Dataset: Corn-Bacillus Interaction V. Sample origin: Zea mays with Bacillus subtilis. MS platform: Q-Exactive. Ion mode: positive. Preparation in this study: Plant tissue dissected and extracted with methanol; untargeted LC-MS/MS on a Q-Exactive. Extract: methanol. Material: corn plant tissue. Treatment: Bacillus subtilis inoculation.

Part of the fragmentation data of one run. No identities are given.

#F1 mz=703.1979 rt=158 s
strong (>30%): 162.0550 190.0498
medium (5-30%): 109.0284 127.0390 163.0585 208.0604 270.0759 316.0812 334.0916
weak (<5%): 146.0600 191.0530 205.0476 209.0640 262.0704 298.0702 352.1024

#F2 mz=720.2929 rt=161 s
strong (>30%): 140.0682
medium (5-30%): 109.0285 127.0389 141.0718 147.0441 162.0549 207.0654
weak (<5%): 85.0292 146.0606 174.0572 175.0416 177.0569 190.0526 204.1023

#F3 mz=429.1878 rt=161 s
strong (>30%): 181.1335
medium (5-30%): 86.0965 99.0679 145.0303 147.0442 177.0548 182.1370 429.1939
weak (<5%): 85.0293 98.0611 109.0293 120.0819 161.0615 175.0410 181.1114 340.0842

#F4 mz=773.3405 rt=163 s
strong (>30%): 147.0440 204.1019
medium (5-30%): 119.0491 146.0600 148.0473 174.0549 203.1177 205.1054 274.1908 292.2012 438.2388 627.3021 773.3391
weak (<5%): 91.0541 109.0284 192.0650 218.1178 221.1288 275.1727 439.2409 610.2759 628.3044

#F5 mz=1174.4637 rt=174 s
strong (>30%): 147.0441 204.1019 207.0652
medium (5-30%): 91.0552 119.0489 145.0284 148.0490 162.0573 175.0414 177.0549 190.0521 234.1156
weak (<5%): 109.0291 119.0414 127.0399 146.0612 178.0597 203.1201 208.0691 274.1936 351.1104 572.2265 1174.4664

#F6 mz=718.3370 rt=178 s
strong (>30%): 147.0441 204.1020
medium (5-30%): 119.0491 148.0475 162.0548 177.0547 203.1178 207.0654 274.1913 292.2009 438.2378 572.2969 718.3340
weak (<5%): 91.0543 109.0287 127.0390 140.0694 146.0600 175.0391 190.0499 191.0703 205.1051 218.1178 275.1700

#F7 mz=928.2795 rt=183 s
strong (>30%): 146.0600 162.0549 174.0549 190.0498 192.0654 207.0650
medium (5-30%): 81.0337 97.0294 107.0492 109.0284 119.0502 127.0390 145.0300 147.0443 147.0652 163.0602 175.0413 177.0548 208.0649 297.0801 316.0867 318.0959 334.0981 336.1131 447.3548
weak (<5%): 85.0292 175.0601 181.0513 191.0547 209.0654 215.0722 246.0789 261.0790 300.0884 315.0887 352.1093

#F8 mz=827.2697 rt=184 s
strong (>30%): 162.0550 177.0548 190.0499 207.0651 827.2703
medium (5-30%): 81.0343 109.0285 127.0403 145.0299 146.0617 147.0442 163.0601 174.0574 175.0413 208.0642 309.0914 316.0867 447.3539 449.1532 601.2019 602.1973
weak (<5%): 81.0705 85.0292 97.0289 99.0446 145.0508 148.0616 161.0612 163.0404 167.0720 178.0596 181.0510 194.0473 204.1041 281.0946 603.2161

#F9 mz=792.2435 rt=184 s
strong (>30%): 146.0600 162.0549 177.0546 207.0651 265.1544 792.2461
medium (5-30%): 109.0286 127.0403 145.0300 147.0439 161.0620 163.0599 174.0551 175.0410 178.0605 190.0493 192.0673 204.1041 208.0640 230.0464 374.0855 441.2107 447.3530
weak (<5%): 85.0289 148.0496 167.0718 169.0495 181.0531 191.0726 248.1302 268.0847 272.0574 403.1669 442.2107 547.2988 582.5676

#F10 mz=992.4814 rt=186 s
strong (>30%): 147.0441 162.0550 204.1019 213.1273
medium (5-30%): 119.0490 127.0402 146.0601 148.0475 177.0546 190.0497 205.1083 207.0650 214.1310 366.1628 436.2535 454.2628 600.2905 974.4634 975.4688
weak (<5%): 91.0550 109.0293 163.0599 174.0570 175.0416 203.1207 208.0646 218.1201 231.1416 274.1929 275.1775 292.2047 357.1768 437.2346 438.2438 812.4169 976.4982

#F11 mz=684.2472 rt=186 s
strong (>30%): 131.0491 162.0572 163.0751
medium (5-30%): 103.0554 109.0283 127.0404 132.0540 146.0612 147.0459 164.0803 175.0405 177.0544 190.0527 205.0494 207.0652
weak (<5%): 81.0340 85.0291 86.0973 97.0293 119.0504 140.0696 145.0302 181.0519 193.9057 204.1043 208.0621 280.1963 316.0877 410.2164 447.3510 487.6891 684.2510

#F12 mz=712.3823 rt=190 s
strong (>30%): 147.0441 204.1021 712.3805
medium (5-30%): 119.0507 148.0476 162.0551 177.0546 203.1210 207.0652 218.1207 274.1960 292.2059 438.2499
weak (<5%): 109.0294 127.0402 146.0618 161.0610 190.0505 205.1076 275.1772 447.3550 566.3535 567.3521

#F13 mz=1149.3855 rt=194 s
strong (>30%): 162.0550 463.1835
medium (5-30%): 109.0294 146.0600 147.0442 174.0575 175.0411 177.0549 190.0503 207.0649 464.1855 709.1964 710.2126
weak (<5%): 127.0402 145.0298 463.1219

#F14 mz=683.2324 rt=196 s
strong (>30%): 205.0472 457.1426 664.2075 665.2107 683.2285
medium (5-30%): 147.0442 162.0569 177.0550 206.0504 207.0683 219.0672 225.0528 245.0817 256.0703 257.0746 285.0775 456.1399 458.1463 459.1624 666.2275
weak (<5%): 109.0295 127.0402 167.0720 175.0407 190.0508 194.0464 204.0406 231.0651 232.0731 241.0501 258.0797 409.1308 410.1354 440.1432 441.1277 442.1249

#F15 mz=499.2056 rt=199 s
strong (>30%): 177.0546 499.2036
medium (5-30%): 145.0283 147.0442 178.0599 179.0503 191.1436 279.1692 308.0945 455.2238
weak (<5%): 76.0221 85.0292 88.1178 127.0399 144.1837 162.0232 162.0566 175.0404 179.8349 192.1476 207.0681 233.0637 359.8268 470.2980 474.4105 485.8064

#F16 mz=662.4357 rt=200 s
strong (>30%): 117.0909 175.1328
medium (5-30%): 115.0766 127.0403 147.0440 162.0569 177.0549 207.0678 233.1783 447.3527 483.3568
weak (<5%): 85.0289 86.0974 97.0288 99.0444 99.0812 109.0294 118.0949 126.8779 145.0303 148.0485 161.0610 163.0387 175.0400 181.0504 207.0494 208.0633 233.1574 242.2225 251.1888 251.9932 448.3542 487.7204 491.7851

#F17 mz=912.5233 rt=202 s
strong (>30%): 147.0440 204.1020
medium (5-30%): 119.0491 146.0601 148.0477 162.0549 174.0547 177.0548 203.1178 205.1050 207.0650 292.2013 736.3773 776.4108 876.5003 877.5065
weak (<5%): 91.0550 109.0295 127.0403 175.0404 190.0526 192.0682 218.1211 274.1907 275.1790 438.2455 475.1945 737.3792 754.3996 777.4312 858.5080 859.5125 894.5137

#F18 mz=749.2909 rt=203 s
strong (>30%): 177.0546
medium (5-30%): 127.0402 145.0303 146.0600 147.0440 162.0550 178.0580 207.0684 235.1479 265.1549 411.1932
weak (<5%): 109.0289 145.0184 174.0570 190.0515 218.1202 412.1996 441.2095 447.3497

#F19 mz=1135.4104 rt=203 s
strong (>30%): 146.0602 162.0549 177.0552 190.0501 207.0648 477.2003
medium (5-30%): 109.0294 127.0400 145.0295 147.0452 163.0602 174.0576 175.0404 191.0547 192.0674 205.0508 208.0631 213.1305 334.0955 478.2078 772.2156 996.3669 1104.0233
weak (<5%): 97.0291 352.1051 1069.2275

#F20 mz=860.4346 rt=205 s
strong (>30%): 147.0440 177.0546 204.1019 213.1273 292.2013 468.2491 842.4218 843.4246
medium (5-30%): 107.0492 145.0283 162.0572 178.0584 203.1208 205.1083 214.1307 231.1375 234.1118 248.1277 274.1912 275.1790 322.2128 357.1704 469.2522 844.4282
weak (<5%): 109.0297 117.0348 127.0391 177.0331 185.1352 207.0684 215.1462 221.1320 293.2097 305.1894 375.1859 451.2329

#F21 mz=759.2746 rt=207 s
strong (>30%): 184.0733 463.1835 759.2717
medium (5-30%): 86.0965 140.0686 147.0457 162.0569 177.0571 207.0682 242.0791 256.0977 287.1360 464.1864
weak (<5%): 81.0340 85.0290 106.0265 109.0292 125.0010 127.0399 131.0500 137.0698 145.1033 146.0611 161.0609 175.0409 185.0787 216.0652 229.0719 243.0876 314.1244 463.1219

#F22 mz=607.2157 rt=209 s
strong (>30%): 86.0965 132.1035 410.1336
medium (5-30%): 127.0401 146.0618 147.0461 162.0566 177.0572 207.0679 346.3134 364.3269 382.1074 392.3232 395.1147 410.3343 411.1366
weak (<5%): 81.0345 84.0473 88.0386 91.0548 95.0863 140.0695 145.0298 147.0356 174.0560 293.2150

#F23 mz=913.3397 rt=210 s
strong (>30%): 463.1838 913.3367
medium (5-30%): 106.0276 137.0703 146.0600 147.0441 162.0552 177.0573 204.1016 207.0653 242.0787 243.0887 256.0941 287.1359 464.1868
weak (<5%): 109.0294 127.0402 148.0495 174.0574 228.0665 314.1263 895.3430

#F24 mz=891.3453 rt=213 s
strong (>30%): 177.0547 181.0495
medium (5-30%): 137.0598 145.0285 167.0728 178.0582 205.0470 221.0815 291.1335 381.1338 382.1402 387.1443 413.1231 565.2070 579.1850
weak (<5%): 107.0504 147.0444 162.0573 165.0571 173.0624 177.0334 182.0556 207.0690 213.1306 232.0725 233.0803 234.1121 249.0787 292.1410 337.1119 403.1418 414.1334 415.1400 439.1932 566.2230 580.1921

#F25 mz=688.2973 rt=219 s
strong (>30%): 167.0725 177.0548 181.0496 191.0701
medium (5-30%): 131.0501 145.0293 147.0457 161.0604 162.0563 163.0770 182.0549 192.0750 207.0673 219.1056 225.0793 263.0948 385.1346 417.1565 649.1946
weak (<5%): 81.0344 105.0709 109.0292 116.1266 146.0610 153.0559 179.0717 193.0517 203.0722 213.1292 217.0482 217.0898 226.0851 235.0997 357.1357 447.3512 594.6752

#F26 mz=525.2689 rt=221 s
strong (>30%): 331.0808
medium (5-30%): 315.0490 316.0580 525.2675
weak (<5%): 270.0516

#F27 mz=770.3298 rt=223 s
strong (>30%): 205.0474 511.2823
medium (5-30%): 145.0617 147.0460 170.1002 175.0373 177.0546 186.0791 204.0419 206.0523 272.1208 273.1297 277.2202 334.2255 352.2348 408.2646 409.2606 429.1504 512.2950 583.3160 623.2758 624.2900 640.3270
weak (<5%): 81.0344 81.0704 84.0451 111.0813 113.0003 127.0398 131.0504 147.1184 231.0452 232.0729 430.1610 455.2674 641.3383

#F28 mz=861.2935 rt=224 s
strong (>30%): 175.0367
medium (5-30%): 130.0668 147.0443 176.0431 177.0546 205.0477 207.0653 439.1440 440.1520 453.1512 861.2919
weak (<5%): 127.0402 146.0617 162.0566 454.1624 483.1701 637.2315

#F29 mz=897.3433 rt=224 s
strong (>30%): 463.1838 897.3420
medium (5-30%): 106.0262 137.0686 147.0442 242.0788 256.0944 287.1361 464.1871
weak (<5%): 109.0285 127.0393 204.1016 228.0625 229.0695 243.0847 257.0990 274.1052 285.1200 288.1395 465.1916 479.1772

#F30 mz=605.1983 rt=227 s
strong (>30%): 232.0708 605.1980
medium (5-30%): 86.0970 147.0454 177.0571 231.0654 233.0782 395.1180 396.1207
weak (<5%): 92.9710 356.8016 375.0341 387.7915 439.4250
